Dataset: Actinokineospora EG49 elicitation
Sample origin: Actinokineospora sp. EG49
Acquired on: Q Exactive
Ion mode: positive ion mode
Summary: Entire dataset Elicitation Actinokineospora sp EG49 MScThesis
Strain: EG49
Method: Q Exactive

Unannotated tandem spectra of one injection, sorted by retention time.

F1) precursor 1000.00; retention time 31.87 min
55.0545 (int. 4)
57.0702 (int. 11)
58.0654 (int. 100)
59.0494 (int. 5)
59.0732 (int. 6)
62.9293 (int. 35)
64.9274 (int. 15)
70.0652 (int. 8)
71.0856 (int. 10)
74.0964 (int. 8)
83.0854 (int. 4)
84.0807 (int. 4)
85.1010 (int. 5)
88.0756 (int. 14)
89.0596 (int. 30)
91.0541 (int. 4)
98.9840 (int. 4)
103.0752 (int. 5)
121.9659 (int. 6)
133.0856 (int. 11)
136.0212 (int. 4)
264.2679 (int. 4)
278.2835 (int. 5)
311.2938 (int. 6)
393.2970 (int. 9)
397.3283 (int. 11)
441.3543 (int. 8)
485.3805 (int. 5)

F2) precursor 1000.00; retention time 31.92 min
57.0702 (int. 5)
58.0654 (int. 100)
59.0494 (int. 4)
59.0732 (int. 7)
62.9293 (int. 29)
64.9274 (int. 13)
70.0652 (int. 5)
71.0855 (int. 4)
74.0964 (int. 7)
88.0756 (int. 12)
89.0596 (int. 15)
103.0752 (int. 4)
121.9660 (int. 7)
133.0856 (int. 5)
278.2837 (int. 3)
311.2939 (int. 3)
397.3283 (int. 7)
441.3547 (int. 4)

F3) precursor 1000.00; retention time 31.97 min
53.0025 (int. 4)
55.0545 (int. 4)
57.0702 (int. 7)
58.0654 (int. 100)
59.0494 (int. 7)
59.0732 (int. 6)
60.0446 (int. 4)
62.9293 (int. 35)
64.9274 (int. 14)
70.0652 (int. 8)
71.0856 (int. 6)
74.0964 (int. 9)
83.0854 (int. 4)
84.0807 (int. 4)
88.0756 (int. 16)
89.0596 (int. 14)
91.0541 (int. 4)
98.9840 (int. 3)
103.0752 (int. 5)
121.9659 (int. 7)
123.9642 (int. 3)
133.0856 (int. 5)
136.0213 (int. 4)
264.2679 (int. 5)
278.2836 (int. 5)
311.2937 (int. 9)
397.3282 (int. 6)
674.6805 (int. 4)

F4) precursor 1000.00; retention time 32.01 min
53.0026 (int. 4)
55.0546 (int. 4)
57.0702 (int. 6)
58.0655 (int. 100)
59.0494 (int. 6)
59.0732 (int. 6)
60.0447 (int. 3)
62.9293 (int. 36)
64.9275 (int. 16)
70.0652 (int. 7)
71.0856 (int. 4)
72.0445 (int. 3)
74.0965 (int. 9)
83.0855 (int. 4)
84.0808 (int. 3)
88.0757 (int. 15)
89.0597 (int. 9)
91.0542 (int. 4)
103.0753 (int. 5)
121.9660 (int. 7)
133.0856 (int. 4)
136.0214 (int. 5)
264.2683 (int. 4)
278.2838 (int. 5)
311.2940 (int. 11)
674.6813 (int. 3)

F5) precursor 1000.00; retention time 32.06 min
57.0702 (int. 4)
58.0655 (int. 100)
59.0494 (int. 3)
59.0732 (int. 8)
60.0447 (int. 3)
62.9293 (int. 31)
64.9275 (int. 13)
70.0653 (int. 7)
74.0965 (int. 8)
88.0757 (int. 14)
89.0597 (int. 6)
91.0542 (int. 4)
103.0753 (int. 4)
121.9661 (int. 6)
136.0214 (int. 3)
311.2941 (int. 8)

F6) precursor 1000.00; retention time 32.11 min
53.0026 (int. 3)
55.0546 (int. 3)
57.0702 (int. 5)
58.0655 (int. 100)
59.0494 (int. 5)
59.0732 (int. 7)
62.9293 (int. 34)
64.9274 (int. 16)
70.0652 (int. 7)
71.0856 (int. 3)
72.0444 (int. 3)
74.0965 (int. 10)
83.0854 (int. 3)
84.0807 (int. 4)
88.0757 (int. 14)
89.0596 (int. 7)
91.0542 (int. 4)
98.9841 (int. 3)
103.0753 (int. 5)
121.9660 (int. 7)
133.0856 (int. 5)
136.0214 (int. 4)
219.1740 (int. 3)
264.2681 (int. 5)
278.2838 (int. 6)
311.2939 (int. 12)
674.6806 (int. 4)
830.6201 (int. 4)

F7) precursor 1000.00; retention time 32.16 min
53.0026 (int. 3)
55.0546 (int. 3)
57.0702 (int. 6)
58.0655 (int. 100)
59.0494 (int. 6)
59.0732 (int. 7)
60.0447 (int. 3)
62.9293 (int. 36)
64.9275 (int. 16)
70.0652 (int. 7)
71.0856 (int. 4)
72.0444 (int. 3)
74.0965 (int. 10)
83.0855 (int. 3)
84.0807 (int. 3)
88.0757 (int. 15)
89.0597 (int. 8)
91.0542 (int. 5)
103.0753 (int. 5)
121.9660 (int. 7)
133.0856 (int. 4)
136.0214 (int. 4)
219.1739 (int. 3)
264.2681 (int. 5)
278.2836 (int. 5)
311.2940 (int. 12)
830.6196 (int. 3)

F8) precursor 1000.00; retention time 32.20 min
57.0702 (int. 3)
58.0654 (int. 100)
59.0494 (int. 3)
59.0732 (int. 7)
62.9293 (int. 29)
64.9274 (int. 12)
70.0652 (int. 5)
74.0964 (int. 8)
88.0757 (int. 13)
89.0596 (int. 5)
91.0541 (int. 3)
103.0753 (int. 3)
121.9660 (int. 6)
264.2679 (int. 3)
278.2836 (int. 3)
311.2939 (int. 10)

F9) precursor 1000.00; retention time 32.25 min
55.0546 (int. 3)
57.0702 (int. 6)
58.0655 (int. 100)
59.0494 (int. 5)
59.0732 (int. 8)
60.0447 (int. 3)
62.9293 (int. 35)
64.9274 (int. 16)
70.0652 (int. 6)
71.0856 (int. 3)
74.0965 (int. 8)
83.0854 (int. 3)
84.0807 (int. 3)
88.0757 (int. 14)
89.0596 (int. 8)
91.0541 (int. 3)
103.0752 (int. 4)
121.9661 (int. 8)
133.0856 (int. 4)
136.0214 (int. 3)
264.2682 (int. 3)
278.2839 (int. 4)
311.2941 (int. 15)

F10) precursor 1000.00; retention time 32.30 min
53.0026 (int. 3)
55.0546 (int. 4)
57.0702 (int. 7)
58.0655 (int. 100)
59.0494 (int. 6)
59.0732 (int. 6)
62.9293 (int. 37)
64.9275 (int. 15)
70.0652 (int. 6)
71.0856 (int. 4)
72.0445 (int. 3)
74.0965 (int. 9)
83.0854 (int. 4)
88.0757 (int. 13)
89.0597 (int. 9)
91.0542 (int. 4)
103.0753 (int. 4)
121.9661 (int. 6)
133.0856 (int. 4)
136.0214 (int. 4)
219.1740 (int. 3)
264.2681 (int. 4)
278.2838 (int. 5)
311.2942 (int. 19)
312.2975 (int. 3)

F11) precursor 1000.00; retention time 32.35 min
57.0702 (int. 3)
58.0655 (int. 100)
59.0494 (int. 3)
59.0732 (int. 7)
62.9293 (int. 31)
64.9274 (int. 13)
70.0652 (int. 5)
74.0965 (int. 8)
88.0757 (int. 12)
89.0596 (int. 6)
91.0542 (int. 3)
103.0752 (int. 4)
121.9660 (int. 7)
133.0856 (int. 4)
264.2682 (int. 3)
278.2838 (int. 3)
311.2940 (int. 19)
312.2971 (int. 3)

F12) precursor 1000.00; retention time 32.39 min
55.0545 (int. 3)
57.0702 (int. 5)
58.0654 (int. 100)
59.0494 (int. 5)
59.0732 (int. 6)
62.9293 (int. 36)
64.9274 (int. 14)
70.0652 (int. 7)
71.0855 (int. 4)
74.0965 (int. 11)
83.0854 (int. 3)
88.0756 (int. 12)
89.0596 (int. 7)
91.0541 (int. 4)
103.0752 (int. 4)
121.9659 (int. 6)
133.0856 (int. 5)
136.0213 (int. 4)
264.2680 (int. 4)
278.2836 (int. 4)
311.2940 (int. 29)
312.2974 (int. 5)

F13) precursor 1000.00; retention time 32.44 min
55.0546 (int. 3)
57.0702 (int. 6)
58.0655 (int. 100)
59.0494 (int. 5)
59.0732 (int. 6)
62.9293 (int. 35)
64.9274 (int. 15)
70.0652 (int. 6)
71.0856 (int. 4)
74.0965 (int. 9)
83.0854 (int. 3)
88.0757 (int. 14)
89.0596 (int. 7)
91.0541 (int. 3)
103.0752 (int. 5)
121.9660 (int. 6)
133.0857 (int. 5)
136.0214 (int. 3)
264.2681 (int. 4)
278.2838 (int. 5)
311.2942 (int. 36)
312.2972 (int. 6)
772.6154 (int. 3)

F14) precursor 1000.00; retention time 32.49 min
57.0702 (int. 4)
58.0655 (int. 100)
59.0494 (int. 4)
59.0732 (int. 8)
62.9293 (int. 29)
64.9275 (int. 13)
70.0652 (int. 5)
74.0965 (int. 9)
88.0757 (int. 11)
89.0596 (int. 5)
103.0753 (int. 3)
121.9660 (int. 6)
133.0857 (int. 4)
264.2682 (int. 3)
311.2942 (int. 32)
312.2974 (int. 5)
615.4439 (int. 3)
659.4705 (int. 3)

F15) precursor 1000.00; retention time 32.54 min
57.0702 (int. 6)
58.0655 (int. 100)
59.0494 (int. 5)
59.0732 (int. 7)
62.9293 (int. 35)
64.9275 (int. 17)
70.0653 (int. 6)
71.0856 (int. 4)
74.0965 (int. 10)
83.0855 (int. 5)
88.0757 (int. 14)
89.0597 (int. 8)
91.0542 (int. 4)
103.0753 (int. 4)
121.9661 (int. 7)
133.0857 (int. 5)
136.0214 (int. 4)
219.1740 (int. 3)
264.2684 (int. 4)
278.2840 (int. 5)
311.2943 (int. 54)
312.2976 (int. 8)
571.4180 (int. 4)
615.4443 (int. 6)
659.4703 (int. 3)

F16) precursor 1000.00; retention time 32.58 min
57.0702 (int. 5)
58.0655 (int. 100)
59.0495 (int. 5)
59.0733 (int. 7)
62.9293 (int. 35)
64.9275 (int. 13)
70.0653 (int. 6)
71.0856 (int. 4)
74.0965 (int. 10)
83.0855 (int. 4)
88.0757 (int. 11)
89.0597 (int. 6)
103.0753 (int. 4)
121.9661 (int. 6)
133.0857 (int. 5)
264.2683 (int. 4)
278.2839 (int. 5)
311.2943 (int. 54)
312.2975 (int. 9)
527.3925 (int. 4)
571.4185 (int. 6)
615.4447 (int. 5)

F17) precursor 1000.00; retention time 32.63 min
57.0702 (int. 3)
58.0655 (int. 100)
59.0494 (int. 3)
59.0732 (int. 8)
62.9293 (int. 28)
64.9275 (int. 13)
70.0652 (int. 5)
74.0965 (int. 9)
88.0757 (int. 9)
89.0597 (int. 5)
121.9661 (int. 7)
133.0857 (int. 3)
311.2943 (int. 47)
312.2973 (int. 9)
371.1008 (int. 3)
483.3651 (int. 5)
527.3918 (int. 9)
571.4177 (int. 11)
572.4210 (int. 3)
615.4439 (int. 5)

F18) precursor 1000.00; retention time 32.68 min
57.0702 (int. 4)
58.0655 (int. 100)
59.0495 (int. 5)
59.0733 (int. 7)
62.9293 (int. 33)
64.9275 (int. 16)
70.0653 (int. 6)
74.0965 (int. 11)
88.0757 (int. 12)
89.0597 (int. 6)
91.0542 (int. 3)
103.0753 (int. 4)
121.9661 (int. 5)
133.0858 (int. 4)
136.0215 (int. 4)
264.2684 (int. 4)
278.2840 (int. 4)
311.2943 (int. 65)
312.2975 (int. 10)
355.0698 (int. 6)
371.1011 (int. 11)
429.0883 (int. 5)
439.3391 (int. 4)
445.1197 (int. 4)
483.3655 (int. 11)
527.3917 (int. 13)
528.3952 (int. 4)
571.4179 (int. 8)

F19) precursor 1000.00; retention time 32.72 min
57.0702 (int. 4)
58.0655 (int. 100)
59.0495 (int. 3)
59.0733 (int. 7)
62.9294 (int. 33)
64.9275 (int. 15)
70.0653 (int. 6)
74.0965 (int. 10)
88.0757 (int. 11)
89.0597 (int. 6)
91.0542 (int. 4)
103.0753 (int. 3)
121.9662 (int. 6)
136.0215 (int. 4)
219.1744 (int. 4)
223.0635 (int. 4)
278.2841 (int. 5)
311.2945 (int. 54)
312.2976 (int. 9)
355.0700 (int. 5)
371.1013 (int. 12)
429.0889 (int. 5)
439.3394 (int. 5)
445.1203 (int. 5)
483.3658 (int. 12)
527.3922 (int. 13)
528.3958 (int. 4)
571.4182 (int. 6)

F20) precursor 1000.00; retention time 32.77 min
58.0655 (int. 100)
59.0732 (int. 8)
62.9293 (int. 28)
64.9275 (int. 12)
70.0652 (int. 5)
74.0965 (int. 9)
88.0757 (int. 9)
89.0596 (int. 4)
91.0542 (int. 3)
121.9660 (int. 6)
311.2942 (int. 23)
312.2974 (int. 4)
371.1009 (int. 4)
439.3390 (int. 4)
483.3652 (int. 8)
527.3918 (int. 8)
571.4178 (int. 3)

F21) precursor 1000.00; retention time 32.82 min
57.0703 (int. 4)
58.0655 (int. 100)
59.0495 (int. 5)
59.0733 (int. 7)
62.9293 (int. 35)
64.9275 (int. 16)
70.0653 (int. 7)
74.0965 (int. 10)
83.0855 (int. 3)
88.0757 (int. 13)
89.0597 (int. 5)
91.0542 (int. 4)
96.0444 (int. 6)
103.0753 (int. 5)
110.0600 (int. 4)
121.9661 (int. 7)
136.0215 (int. 3)
264.2683 (int. 5)
278.2840 (int. 5)
311.2943 (int. 18)
371.1012 (int. 4)
439.3393 (int. 5)
483.3656 (int. 5)
527.3919 (int. 3)
684.5620 (int. 3)

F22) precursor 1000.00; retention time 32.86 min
53.0026 (int. 3)
55.0546 (int. 3)
57.0702 (int. 5)
58.0655 (int. 100)
59.0494 (int. 5)
59.0732 (int. 8)
62.9293 (int. 36)
64.9274 (int. 16)
70.0652 (int. 6)
72.0445 (int. 3)
74.0965 (int. 12)
88.0757 (int. 13)
89.0596 (int. 5)
91.0542 (int. 3)
96.0444 (int. 12)
103.0752 (int. 5)
110.0600 (int. 6)
121.9660 (int. 7)
136.0214 (int. 4)
219.1740 (int. 3)
264.2681 (int. 4)
278.2840 (int. 5)
311.2941 (int. 8)
684.5620 (int. 3)

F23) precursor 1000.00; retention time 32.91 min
58.0654 (int. 100)
59.0494 (int. 4)
59.0732 (int. 7)
62.9293 (int. 31)
64.9274 (int. 12)
70.0652 (int. 5)
74.0965 (int. 10)
88.0757 (int. 10)
89.0596 (int. 4)
91.0541 (int. 3)
96.0444 (int. 15)
103.0753 (int. 3)
110.0600 (int. 7)
121.9660 (int. 6)
264.2680 (int. 3)
278.2836 (int. 3)
311.2939 (int. 3)

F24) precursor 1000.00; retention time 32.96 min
57.0703 (int. 4)
58.0655 (int. 100)
59.0495 (int. 5)
59.0733 (int. 7)
62.9294 (int. 36)
64.9275 (int. 14)
70.0653 (int. 6)
74.0965 (int. 10)
88.0757 (int. 12)
89.0597 (int. 4)
91.0542 (int. 3)
96.0445 (int. 26)
103.0754 (int. 4)
110.0601 (int. 16)
121.9661 (int. 6)
136.0214 (int. 3)
264.2682 (int. 4)
278.2841 (int. 5)

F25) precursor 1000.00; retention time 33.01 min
57.0702 (int. 4)
58.0655 (int. 100)
59.0494 (int. 5)
59.0733 (int. 7)
62.9293 (int. 35)
64.9275 (int. 15)
70.0653 (int. 5)
74.0965 (int. 10)
88.0757 (int. 12)
89.0597 (int. 4)
91.0542 (int. 3)
96.0444 (int. 18)
103.0753 (int. 4)
110.0600 (int. 19)
121.9661 (int. 7)
136.0215 (int. 4)
264.2682 (int. 4)
278.2840 (int. 5)

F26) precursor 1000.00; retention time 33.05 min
58.0655 (int. 100)
59.0494 (int. 3)
59.0732 (int. 8)
62.9293 (int. 29)
64.9275 (int. 12)
70.0652 (int. 4)
74.0965 (int. 9)
88.0757 (int. 9)
89.0596 (int. 4)
96.0443 (int. 7)
110.0600 (int. 14)
121.9660 (int. 6)

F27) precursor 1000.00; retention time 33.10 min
55.0546 (int. 3)
57.0702 (int. 4)
58.0654 (int. 100)
59.0494 (int. 6)
59.0732 (int. 7)
62.9293 (int. 34)
64.9274 (int. 15)
70.0652 (int. 6)
74.0965 (int. 10)
88.0756 (int. 11)
89.0596 (int. 5)
91.0541 (int. 3)
96.0443 (int. 3)
103.0753 (int. 4)
110.0600 (int. 13)
121.9660 (int. 6)
133.0857 (int. 3)
136.0213 (int. 4)
219.1739 (int. 3)
264.2681 (int. 4)
278.2837 (int. 5)

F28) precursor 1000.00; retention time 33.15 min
55.0546 (int. 3)
57.0702 (int. 5)
58.0655 (int. 100)
59.0494 (int. 5)
59.0732 (int. 7)
62.9293 (int. 35)
64.9274 (int. 15)
70.0652 (int. 6)
71.0856 (int. 4)
72.0445 (int. 3)
74.0965 (int. 11)
83.0855 (int. 3)
88.0757 (int. 13)
89.0596 (int. 6)
91.0541 (int. 4)
103.0753 (int. 5)
110.0600 (int. 12)
121.9660 (int. 7)
136.0214 (int. 4)
219.1740 (int. 3)
264.2681 (int. 4)
278.2838 (int. 5)

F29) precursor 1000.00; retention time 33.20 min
58.0655 (int. 100)
59.0494 (int. 3)
59.0732 (int. 7)
62.9293 (int. 28)
64.9275 (int. 12)
70.0652 (int. 4)
74.0965 (int. 9)
88.0757 (int. 8)
89.0596 (int. 3)
110.0600 (int. 8)
121.9660 (int. 6)

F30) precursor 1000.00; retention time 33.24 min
57.0702 (int. 4)
58.0654 (int. 100)
59.0494 (int. 5)
59.0732 (int. 6)
62.9293 (int. 35)
64.9274 (int. 15)
70.0652 (int. 5)
71.0856 (int. 3)
74.0964 (int. 11)
88.0756 (int. 11)
89.0596 (int. 5)
91.0541 (int. 3)
103.0752 (int. 4)
110.0599 (int. 22)
121.9660 (int. 6)
136.0213 (int. 3)
264.2679 (int. 3)
278.2836 (int. 5)
